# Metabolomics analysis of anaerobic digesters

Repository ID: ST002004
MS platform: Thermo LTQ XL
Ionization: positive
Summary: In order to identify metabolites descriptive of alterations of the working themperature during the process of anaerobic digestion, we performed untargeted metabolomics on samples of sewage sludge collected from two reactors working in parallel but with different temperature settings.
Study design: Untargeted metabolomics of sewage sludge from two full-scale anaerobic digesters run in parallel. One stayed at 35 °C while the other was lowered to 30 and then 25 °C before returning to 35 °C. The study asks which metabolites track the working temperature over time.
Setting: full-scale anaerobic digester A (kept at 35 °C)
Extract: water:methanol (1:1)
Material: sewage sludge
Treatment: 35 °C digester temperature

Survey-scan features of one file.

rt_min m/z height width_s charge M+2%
20.05 99.091 1.4e4 34 - -
20.07 146.093 2.9e4 7 - -
20.07 164.140 9.4e3 20 - -
20.07 139.991 8.7e3 19 - -
20.07 306.264 8.4e3 18 - -
20.07 241.529 8.4e3 22 - -
20.08 64.015 3.7e5 15 - -
20.08 88.075 1.5e5 57 - -
20.08 200.996 9.7e3 13 - -
20.08 172.152 8.4e3 8 - -
20.10 166.106 2.9e5 13 - -
20.10 268.103 3.6e4 16 - -
20.10 240.999 1.0e4 25 - -
20.11 105.042 8.9e3 23 - -
20.14 288.117 2.0e4 20 - -
20.17 74.096 3.6e5 12 - -
20.17 268.097 4.2e4 16 - -
20.17 164.122 1.6e4 7 - -
20.19 123.091 3.5e5 5 - -
20.19 289.112 1.4e4 20 - -
20.19 124.087 1.1e4 21 - -
20.19 104.992 1.1e4 15 - -
20.20 286.129 1.1e4 33 - -
20.20 218.996 8.9e3 18 - -
20.22 164.106 1.1e5 4 - -
20.22 146.980 2.3e4 32 - -
20.22 192.052 1.0e4 10 - -
20.22 414.321 9.3e3 8 - -
20.25 164.101 2.2e4 8 - -
20.25 104.107 8.5e3 15 - -
20.26 196.918 1.6e4 8 - -
20.28 326.065 2.2e4 13 - -
20.28 288.117 1.9e4 8 - -
20.28 130.161 1.0e4 9 - -
20.29 325.072 2.9e4 23 - -
20.31 64.015 3.2e5 12 - -
20.31 178.125 3.9e4 133 - -
20.31 286.099 1.6e4 18 - -
20.32 193.143 1.2e4 9 - -
20.34 158.985 8.7e3 53 - -
20.35 286.124 1.4e4 15 - -
20.35 306.264 9.2e3 13 - -
20.38 164.129 9.0e3 8 - -
20.40 286.121 3.6e4 20 - -
20.41 64.015 3.3e5 13 - -
20.41 164.140 2.1e4 14 - -
20.41 195.122 9.3e3 10 - -
20.41 83.060 9.1e3 48 - -
20.44 164.106 1.1e5 11 - -
20.44 118.086 1.0e4 8 - -
20.44 130.161 8.1e3 9 - -
20.49 164.079 2.3e4 14 - -
20.49 105.042 1.0e4 31 - -
20.50 60.044 3.6e5 5 - -
20.52 180.978 2.0e4 38 - -
20.52 77.071 1.2e4 30 - -
20.53 286.120 3.8e4 51 - -
20.53 325.073 3.7e4 33 - -
20.53 288.117 3.6e4 7 - -
20.53 146.093 3.5e4 5 - -
20.53 326.068 2.4e4 29 - -
20.53 260.044 1.3e4 9 - -
20.53 593.201 1.2e4 29 - -
20.53 269.100 1.1e4 12 - -
20.53 139.990 8.4e3 26 - -
20.55 309.098 1.5e4 27 - -
20.55 112.895 1.4e4 15 - -
20.59 164.140 2.2e4 9 - -
20.59 120.966 1.1e4 15 - -
20.61 74.096 3.1e5 5 - -
20.61 288.117 2.5e4 12 - -
20.61 124.087 9.0e3 10 - -
20.61 286.131 8.4e3 8 - -
20.62 81.987 2.0e4 27 - -
20.62 164.100 2.0e4 17 - -
20.62 104.992 1.2e4 12 - -
20.62 302.305 8.9e3 9 - -
20.64 192.141 9.4e4 178 - -
20.64 164.171 2.6e4 69 - -
20.64 306.263 1.1e4 21 - -
20.64 310.091 1.1e4 14 - -
20.64 463.304 8.6e3 8 - -
20.65 164.107 1.3e5 6 - -
20.65 324.061 9.6e3 13 - -
20.65 165.050 8.5e3 16 - -
20.67 64.015 2.8e5 11 - -
20.68 114.091 2.9e4 26 - -
20.68 98.975 1.2e4 7 - -
20.70 164.120 2.2e4 28 - -
20.70 267.172 9.2e3 31 - -
20.71 158.153 1.1e4 30 - -
20.73 571.219 1.1e4 37 - -
20.74 286.107 3.4e4 7 - -
20.74 309.098 1.2e4 11 - -
20.74 406.202 8.7e3 30 - -
20.77 118.086 1.6e4 14 - -
20.79 222.152 1.2e4 50 - -
20.80 163.968 8.2e3 44 - -
20.82 74.096 2.8e5 9 - -
20.82 326.067 2.3e4 21 - -
20.83 146.093 2.1e4 17 - -
20.86 104.992 1.5e4 14 - -
20.88 81.988 1.7e4 10 - -
20.88 286.101 1.0e4 18 - -
20.88 105.042 8.7e3 10 - -
20.89 64.015 2.8e5 11 - -
20.89 75.099 9.1e3 48 - -
20.91 123.091 3.4e5 25 - -
20.91 289.113 1.4e4 22 - -
20.91 256.965 1.1e4 7 - -
20.92 146.094 2.7e4 6 - -
20.92 326.067 2.4e4 23 - -
20.94 286.108 3.2e4 6 - -
20.94 193.143 1.1e4 14 - -
20.95 79.989 3.5e5 5 - -
20.95 309.098 1.4e4 14 - -
20.95 286.128 1.4e4 42 - -
20.95 164.128 8.4e3 25 - -
20.97 288.118 1.6e4 11 - -
20.97 286.098 1.5e4 22 - -
21.00 176.139 9.6e3 34 - -
21.01 120.966 9.1e3 7 - -
21.03 101.071 2.3e4 18 - -
21.03 168.122 8.3e3 4 - -
21.04 81.987 1.9e4 11 - -
21.04 398.002 8.9e3 34 - -
21.06 286.107 3.1e4 16 - -
21.06 309.098 1.4e4 15 - -
21.06 105.042 1.2e4 40 - -
21.07 268.103 2.8e4 39 - -
21.09 74.096 2.9e5 10 - -
21.09 325.073 2.7e4 7 - -
21.10 114.091 2.4e4 37 - -
21.10 204.141 2.3e4 23 - -
21.10 59.061 1.0e4 8 - -
21.12 60.044 3.6e5 4 - -
21.12 123.091 3.0e5 12 - -
21.12 286.106 2.8e4 14 - -
21.12 99.091 1.5e4 29 - -
21.12 241.528 8.3e3 13 - -
21.13 164.106 9.7e4 4 - -
21.13 166.114 2.0e4 9 - -
21.15 140.001 1.5e5 50 - -
21.15 118.086 2.7e4 8 - -
21.15 81.987 1.5e4 6 - -
21.16 553.209 1.2e4 7 - -
21.18 64.015 2.7e5 9 - -
21.18 74.096 2.5e5 9 - -
21.18 364.091 4.0e4 208 - -
21.18 164.079 2.4e4 16 - -
21.18 211.505 1.1e4 5 - -
21.18 419.276 8.9e3 29 - -
21.19 164.140 2.2e4 15 - -
21.19 286.125 1.3e4 6 - -
21.21 104.992 1.6e4 7 - -
21.21 286.130 1.2e4 20 - -
21.22 101.071 3.0e4 23 - -
21.22 449.216 2.2e4 13 - -
21.22 146.099 1.6e4 15 - -
21.22 124.087 1.6e4 9 - -
21.22 196.917 1.1e4 30 - -
21.25 151.096 1.0e4 30 - -
21.27 165.116 1.6e4 4 - -
21.27 270.094 8.2e3 20 - -
21.28 164.079 2.4e4 12 - -
21.28 289.113 1.4e4 21 - -
21.31 64.015 2.9e5 5 - -
21.31 74.096 2.8e5 6 - -
21.34 118.086 3.1e4 19 - -
21.34 150.094 2.2e4 36 - -
21.34 146.094 1.2e4 7 - -
21.34 77.004 9.8e3 50 - -
21.34 458.348 9.0e3 8 - -
21.37 166.113 2.5e4 16 - -
21.37 166.115 2.2e4 8 - -
21.40 123.091 3.2e5 7 - -
21.42 60.044 3.6e5 4 - -
21.42 267.172 9.7e3 20 - -
21.43 164.091 1.1e4 50 - -
21.45 74.096 2.7e5 57 - -
21.45 59.061 1.6e4 12 - -
21.46 98.975 9.4e3 24 - -
21.48 286.120 2.8e4 15 1 -
21.48 194.117 9.4e3 14 - -
21.49 286.107 3.8e4 23 - -
21.49 325.073 3.5e4 9 - -
21.49 182.031 8.2e3 20 - -
21.51 64.015 3.0e5 4 - -
21.51 309.098 1.6e4 21 - -
21.52 88.075 1.4e5 67 - -
21.52 268.096 2.9e4 7 - -
21.52 146.094 2.0e4 14 - -
21.52 286.127 1.2e4 14 - -
21.52 256.964 8.5e3 6 - -
21.54 166.106 3.3e5 42 - -
21.54 164.106 1.3e5 8 - -
21.54 286.106 2.9e4 5 - -
21.54 324.061 9.1e3 18 - -
21.57 81.988 1.6e4 18 - -
21.57 193.142 8.8e3 34 - -
